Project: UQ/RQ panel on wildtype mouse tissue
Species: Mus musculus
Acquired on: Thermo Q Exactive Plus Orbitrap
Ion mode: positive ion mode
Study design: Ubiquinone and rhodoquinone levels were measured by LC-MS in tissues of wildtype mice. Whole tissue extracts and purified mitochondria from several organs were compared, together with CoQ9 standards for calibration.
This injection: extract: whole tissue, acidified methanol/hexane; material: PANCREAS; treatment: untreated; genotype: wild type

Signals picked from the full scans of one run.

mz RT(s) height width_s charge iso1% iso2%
814.680 49 7.5e4 9 - - -
768.554 53 4.6e6 81 1 48 -
751.520 53 5.7e5 1 1 54 15
773.487 53 2.7e5 2 1 51 12
796.571 53 1.9e5 2 1 53 -
814.697 54 6.3e4 2 - - -
708.493 55 6.7e4 2 1 38 -
814.545 57 8.0e4 4 - - -
664.460 57 1.1e5 3 - - -
814.681 58 7.5e4 4 - - -
620.437 58 8.2e4 2 1 40 11
814.697 58 7.4e4 3 - - -
814.545 61 7.6e4 2 - - -
814.680 61 7.8e4 2 - - -
731.587 61 4.7e4 25 - - -
720.548 63 1.1e5 83 - - -
814.697 63 7.8e4 3 - - -
718.538 66 7.7e5 72 1 46 -
814.682 66 8.3e4 2 - - -
748.536 66 5.7e4 2 - - -
814.527 67 6.8e4 3 - - -
748.536 68 5.6e4 1 - - -
814.681 72 8.0e4 3 - - -
814.545 72 7.2e4 3 - - -
814.696 73 7.4e4 3 - - -
748.515 73 5.3e4 2 - - -
814.545 74 6.9e4 1 - - -
814.681 74 7.9e4 1 - - -
791.552 75 2.7e5 208 - - -
814.546 75 7.0e4 2 1 40 -
814.528 77 6.5e4 4 1 42 -
748.537 78 5.0e4 23 - - -
812.545 81 1.7e5 187 - - -
814.527 81 6.0e4 3 1 51 -
814.545 82 6.8e4 1 - - -
814.528 86 6.6e4 4 - - -
814.697 87 8.0e4 4 - - -
731.591 89 4.8e4 67 - - -
814.528 90 5.5e4 2 - - -
814.547 92 6.4e4 2 - - -
814.697 93 7.6e4 4 - - -
814.683 93 8.5e4 2 - - -
814.683 98 7.9e4 2 - - -
814.547 98 6.2e4 2 - - -
828.537 101 5.3e4 6 - - -
826.553 101 5.1e4 7 - - -
814.529 101 6.2e4 34 - - -
828.522 104 5.3e4 1 - - -
842.516 105 5.9e4 12 - - -
828.509 105 5.3e4 9 - - -
852.507 105 6.0e4 15 - - -
814.684 106 8.8e4 2 - - -
925.510 107 7.7e4 13 - - -
776.558 114 2.8e5 102 - - -
777.560 121 1.5e5 94 - - -
603.533 127 2.7e5 167 - - -
814.684 127 8.6e4 2 - - -
814.548 127 5.5e4 2 - - -
814.697 129 8.5e4 34 - - -
744.554 130 2.6e6 114 - - -
604.537 130 1.2e5 148 - - -
814.683 130 8.7e4 3 - - -
814.698 131 8.7e4 1 - - -
814.549 132 6.0e4 3 - - -
745.558 132 1.2e6 110 - - -
814.698 134 8.5e4 8 - - -
814.682 141 8.2e4 1 - - -
814.529 143 5.5e4 7 1 55 -
814.682 146 8.8e4 3 - - -
814.697 148 8.4e4 11 - - -
814.547 151 5.4e4 1 - - -
814.529 157 5.2e4 5 1 50 -
814.682 158 8.9e4 1 - - -
814.698 162 8.4e4 2 - - -
814.681 163 8.9e4 2 - - -
814.550 166 6.0e4 2 - - -
814.681 167 8.1e4 2 - - -
814.699 167 8.6e4 5 - - -
814.682 169 8.6e4 2 - - -
814.531 171 5.3e4 2 - - -
814.698 171 8.1e4 2 - - -
814.699 173 8.3e4 4 - - -
814.682 176 8.5e4 4 - - -
814.530 177 5.5e4 4 1 46 -
814.682 179 9.1e4 2 - - -
814.550 179 6.0e4 2 - - -
814.699 181 8.3e4 20 - - -
814.551 184 6.0e4 10 - - -
814.530 190 5.3e4 11 - - -
700.575 228 8.4e4 7 1 58 -
814.550 234 6.9e4 44 - - -
605.548 234 1.2e5 208 - - -
876.558 234 5.3e4 134 1 50 -
832.582 235 1.7e5 13 1 54 -
625.518 235 1.0e5 66 1 46 -
902.569 235 6.0e4 12 - - -
808.583 235 8.1e5 14 1 46 -
780.554 235 7.2e5 14 1 45 -
840.570 235 1.3e5 208 - - -
804.553 235 9.7e4 14 1 51 -
818.587 236 8.3e4 61 1 51 -
836.537 237 5.9e5 207 1 51 23
813.677 237 3.2e5 12 - - -
756.557 237 2.1e5 15 1 44 -
814.699 237 1.8e5 9 1 49 -
630.550 237 5.8e4 59 - - -
606.551 237 4.7e4 206 - - -
754.567 237 1.9e5 18 - - -
841.573 237 6.7e4 139 - - -
760.584 238 3.1e6 15 1 43 -
784.585 238 2.5e6 15 - - -
746.566 238 4.4e5 15 1 31 -
742.553 238 1.1e5 18 - - -
770.569 239 1.3e6 17 - - -
762.499 239 4.5e5 6 1 57 25
778.573 239 1.8e5 17 - - -
732.556 239 1.5e5 17 1 40 -
786.600 239 5.4e6 14 1 48 -
734.570 239 9.0e5 15 1 46 11
702.544 239 3.4e5 20 1 48 24
816.654 239 3.2e5 14 1 49 -
728.560 239 3.2e5 16 - - -
794.571 239 2.6e5 17 1 49 -
748.602 239 4.8e4 12 - - -
810.600 240 2.1e6 14 1 49 19
788.619 240 1.9e6 13 1 37 -
782.569 240 1.5e6 15 1 47 -
785.588 240 1.2e6 15 - - -
752.560 240 1.1e6 19 1 47 -
806.568 240 7.2e5 14 1 50 -
834.601 240 4.5e5 13 1 50 -
730.573 240 1.6e5 17 1 46 -
842.678 240 8.3e4 12 1 55 -
755.570 240 6.2e4 16 - - -
743.559 240 5.7e4 17 - - -
798.609 240 5.5e4 15 - - -
771.573 240 5.9e5 17 1 55 20
796.585 240 1.7e5 15 1 46 -
779.580 240 8.9e4 15 - - -
729.562 241 1.6e5 15 - - -
763.607 241 1.4e5 7 - - -
928.775 241 8.0e4 11 1 61 -
774.601 241 6.3e4 9 - - -
818.599 241 6.1e4 4 - - -
751.548 241 5.9e4 18 - - -
692.528 241 4.9e4 20 - - -
813.529 242 8.7e4 8 - - -
720.501 242 7.8e4 4 - - -
688.508 242 6.5e4 17 1 40 29
824.615 242 5.3e4 12 - - -
738.507 242 8.0e5 7 1 47 18
748.532 243 7.5e4 8 - - -
722.506 244 7.8e4 14 - - -
716.539 244 7.6e4 23 - - -
714.508 245 1.5e5 7 1 45 -
628.196 245 5.3e5 2 1 58 45
788.508 246 2.2e5 5 - - -
812.507 246 1.2e5 5 - - -
634.451 246 8.2e4 20 - - -
764.525 246 7.7e4 2 - - -
644.500 246 6.3e4 25 - - -
678.478 247 7.9e4 19 1 43 -
614.486 247 4.9e4 22 - - -
658.508 247 4.9e4 20 - - -
600.471 247 4.8e4 25 - - -
628.500 248 8.5e4 11 1 30 -
672.524 248 8.4e4 15 1 48 -
693.524 249 4.7e4 6 - - -
708.494 250 9.6e4 23 - - -
620.437 250 8.8e4 34 - - -
856.519 250 7.5e4 11 1 67 23
642.513 250 6.9e4 17 - - -
686.536 250 6.4e4 9 - - -
700.547 250 5.4e4 12 - - -
612.506 250 4.8e4 14 1 39 -
619.457 251 5.3e4 12 2 72 -
706.525 253 8.2e4 18 - - -
677.501 253 7.1e4 13 2 73 -
934.565 253 8.7e4 7 - - -
648.482 253 7.0e4 12 - - -
817.471 253 6.7e4 8 - - -
604.457 253 5.1e4 13 - - -
765.065 253 5.0e4 10 - - -
702.215 254 5.7e5 2 1 69 56
662.008 254 1.3e5 10 - - -
615.369 254 7.8e4 2 1 49 -
680.474 254 6.7e4 15 - - -
764.554 254 6.5e4 9 - - -
736.045 254 5.4e4 13 2 97 -
690.527 255 2.0e5 10 2 74 -
603.966 255 7.9e4 13 - - -
674.517 255 7.7e4 2 - - -
707.025 255 5.3e4 12 1 25 -
780.580 255 5.4e4 6 - - -
632.485 256 1.5e5 12 2 68 -
962.630 257 1.1e5 5 1 62 26
656.512 257 5.3e4 7 - - -
661.507 258 1.9e5 12 1 37 -
603.455 258 9.9e4 12 - - -
719.549 258 1.8e5 10 2 85 -
748.567 258 1.8e5 9 2 84 -
680.480 258 6.7e4 3 - - -
756.643 259 1.4e5 3 - - -
738.631 259 6.6e4 6 1 47 23
777.589 261 1.5e5 8 2 87 -
776.234 261 3.9e5 3 1 69 62
806.606 261 1.2e5 8 2 82 -
680.476 261 1.1e5 9 - - -
642.371 261 5.7e4 15 - - -
724.499 261 5.3e4 4 1 51 -
835.630 262 8.0e4 7 2 85 -
864.650 262 6.1e4 7 - - -
647.418 266 5.0e4 4 - - -
850.253 269 2.9e5 2 1 83 73
888.637 270 2.4e5 3 1 59 23
610.620 270 1.1e5 4 - - -
798.652 270 8.3e4 2 1 78 -
730.561 270 7.4e4 6 1 61 -
713.452 270 6.7e4 8 - - -
860.605 270 6.6e4 4 - - -
808.697 270 6.1e4 4 - - -
980.786 270 5.4e4 6 - - -
830.635 271 3.2e5 4 1 53 -
806.664 271 2.4e5 4 - - -
712.470 271 1.3e5 2 - - -
672.541 271 9.9e4 4 - - -
803.603 271 6.7e4 6 - - -
858.668 271 5.9e4 7 - - -
780.537 271 5.1e4 7 - - -
786.599 271 9.5e5 4 1 52 -
617.515 271 8.2e5 2 - - -
658.542 271 5.7e5 3 1 58 -
760.585 271 5.5e5 3 1 45 28
684.557 271 4.5e5 3 1 52 76
667.530 271 4.1e5 4 - - -
788.625 271 3.9e5 4 1 46 14
634.544 271 3.3e5 2 1 49 -
691.513 271 3.2e5 4 1 38 -
832.665 271 3.1e5 4 1 56 -
744.559 271 3.0e5 4 1 61 24
810.593 271 2.8e5 3 1 48 -
642.519 271 2.7e5 2 - - -
835.586 271 2.5e5 4 1 36 -
810.692 271 2.1e5 2 1 58 -
768.541 271 2.1e5 3 1 47 -
738.506 271 1.9e5 3 - - -
770.567 271 1.8e5 3 1 58 -
689.508 271 1.8e5 4 1 51 -
766.666 271 1.7e5 4 1 44 15
639.495 271 1.5e5 4 1 47 -
740.499 271 1.5e5 3 - - -
752.550 271 1.4e5 2 - - -
785.572 271 1.4e5 7 - - -
816.639 271 1.3e5 5 - - -
615.585 271 1.3e5 6 1 47 -
817.632 271 9.5e4 4 - - -
601.525 271 9.4e4 3 1 42 -
817.470 271 8.6e4 11 - - -
749.516 271 8.4e4 4 1 70 -
757.623 271 7.6e4 6 - - -
677.491 271 7.6e4 3 - - -
814.654 271 7.4e4 6 1 81 -
780.546 271 7.3e4 4 - - -
869.711 271 7.2e4 4 1 77 73
813.648 271 6.8e4 5 - - -
910.732 271 6.7e4 6 - - -
630.634 271 6.6e4 4 - - -
874.775 271 6.3e4 5 1 55 -
804.609 271 5.9e4 7 - - -
802.611 271 5.8e4 7 - - -
776.555 271 5.6e4 5 - - -
857.665 271 5.4e4 4 - - -
928.777 271 5.4e4 4 - - -
711.569 271 5.2e4 4 - - -
821.567 271 5.2e4 3 - - -
915.698 271 5.1e4 5 - - -
829.622 271 5.0e4 4 - - -
969.742 271 5.0e4 4 1 72 -
824.654 271 4.7e4 3 - - -
758.572 272 7.1e5 4 1 50 -
784.580 272 2.8e5 2 1 54 -
643.532 272 2.6e5 2 - - -
936.751 272 1.9e5 3 - - -
603.533 272 1.9e5 7 1 34 21
705.525 272 1.8e5 4 - - -
660.557 272 1.7e5 4 - - -
783.566 272 1.6e5 4 - - -
962.777 272 1.5e5 2 1 66 40
734.566 272 1.4e5 4 - - -
941.707 272 1.3e5 2 1 60 51
607.393 272 1.2e5 3 1 40 -
895.732 272 1.2e5 5 1 72 -
719.543 272 1.0e5 6 1 52 -
739.500 272 8.4e4 4 - - -
668.524 272 8.2e4 3 - - -
706.519 272 8.1e4 5 - - -
809.568 272 7.9e4 3 - - -
834.605 272 7.1e4 4 - - -
842.675 272 7.0e4 7 1 80 -
764.512 272 6.9e4 4 1 71 -
921.746 272 6.9e4 5 1 92 -
844.651 272 6.9e4 5 1 69 -
812.507 272 6.8e4 4 1 68 -
702.561 272 6.6e4 4 - - -
919.719 272 6.4e4 4 - - -
728.578 272 6.3e4 4 - - -
800.653 272 5.8e4 3 - - -
898.781 272 5.7e4 2 - - -
913.723 272 5.3e4 13 - - -
794.688 272 5.0e4 10 - - -
652.448 272 4.8e4 2 - - -
700.575 272 2.5e5 4 1 49 -
808.576 272 5.4e4 4 - - -
670.552 272 5.2e4 4 - - -
610.632 273 1.8e5 4 1 44 -
714.597 273 1.6e5 4 1 62 -
772.596 273 1.1e5 5 1 62 42
631.479 273 6.2e4 4 - - -
680.615 273 5.2e4 4 - - -
960.759 273 4.8e4 5 - - -
624.606 274 8.1e4 6 1 40 -
939.836 275 1.5e5 4 1 60 -
669.422 275 5.3e4 98 - - -
679.452 275 4.8e4 4 - - -
685.393 275 2.1e5 26 1 39 14
647.461 275 1.4e5 2 1 48 -
961.805 275 1.2e5 4 1 58 -
960.774 275 5.0e4 4 - - -
618.582 276 7.9e4 5 - - -
644.598 277 3.0e5 4 1 48 14
626.590 277 1.9e5 4 1 42 -
666.588 277 6.0e4 4 - - -
662.598 278 4.8e4 7 - - -
916.748 279 6.1e4 4 1 71 54
778.692 279 5.1e4 8 1 55 -
924.272 280 1.3e5 2 1 88 77
676.614 280 5.3e4 7 1 43 -
623.387 280 1.2e6 2 1 42 13
724.506 280 3.2e5 4 1 46 -
696.476 280 2.6e5 3 1 50 -
679.449 280 1.3e5 3 - - -
906.720 280 6.5e4 5 - - -
907.712 280 6.3e4 5 - - -
717.403 280 6.0e4 2 - - -
641.367 281 2.4e5 81 1 35 17
729.419 281 1.9e5 61 1 45 -
773.443 281 1.6e5 54 - - -
817.458 281 1.1e5 30 1 49 14
766.532 281 7.6e4 6 - - -
774.433 281 5.8e4 5 - - -
921.742 281 5.1e4 28 - - -
920.731 281 4.8e4 10 - - -
663.454 282 2.1e7 4 1 46 12
680.480 282 8.0e6 4 1 47 12
708.511 282 5.5e6 5 1 49 13
685.436 282 1.8e6 4 1 48 12
701.410 282 1.0e6 4 1 45 18
607.391 282 6.4e5 3 1 40 9
762.558 282 3.5e5 5 1 54 -
726.460 282 2.6e5 4 1 50 14
792.600 282 2.5e5 4 1 64 -
836.571 282 1.9e5 4 1 68 19
722.516 282 1.7e5 6 - - -
807.405 282 1.6e5 3 1 66 -
975.769 282 1.6e5 4 1 61 25
663.220 282 1.5e5 4 1 47 -
663.688 282 1.4e5 4 1 47 -
732.939 282 1.3e5 2 1 60 -
797.379 282 1.3e5 3 - - -
806.403 282 9.7e4 3 - - -
798.373 282 9.2e4 3 1 68 34
893.706 282 8.5e4 6 - - -
892.693 282 7.5e4 6 - - -
796.375 282 6.4e4 3 - - -
774.564 282 6.0e4 4 - - -
663.755 282 4.9e4 3 - - -
861.495 282 4.7e4 26 1 49 -
736.542 282 2.2e6 4 1 52 14
750.522 282 7.3e5 6 1 50 33
812.707 282 1.2e5 6 - - -
766.378 282 6.6e4 3 1 48 -
706.499 282 5.5e4 4 - - -
721.504 282 5.4e4 5 - - -
775.560 282 5.0e4 6 - - -
731.496 283 2.1e5 6 1 47 -
834.678 283 5.4e4 3 1 49 -
833.590 284 8.1e4 7 - - -
936.771 284 5.1e4 2 - - -
658.601 285 4.7e4 5 1 51 -
690.627 285 6.3e4 6 - - -
646.614 288 2.2e6 4 1 47 11
628.604 288 1.5e6 4 1 46 14
668.597 288 3.4e5 4 1 51 10
739.508 288 8.7e4 6 - - -
738.508 288 8.6e4 7 - - -
740.507 288 7.4e4 5 1 46 -
684.570 288 5.8e4 4 - - -
774.443 288 5.4e4 36 - - -
672.623 290 5.9e4 5 1 48 -
616.576 290 5.3e4 6 1 42 -
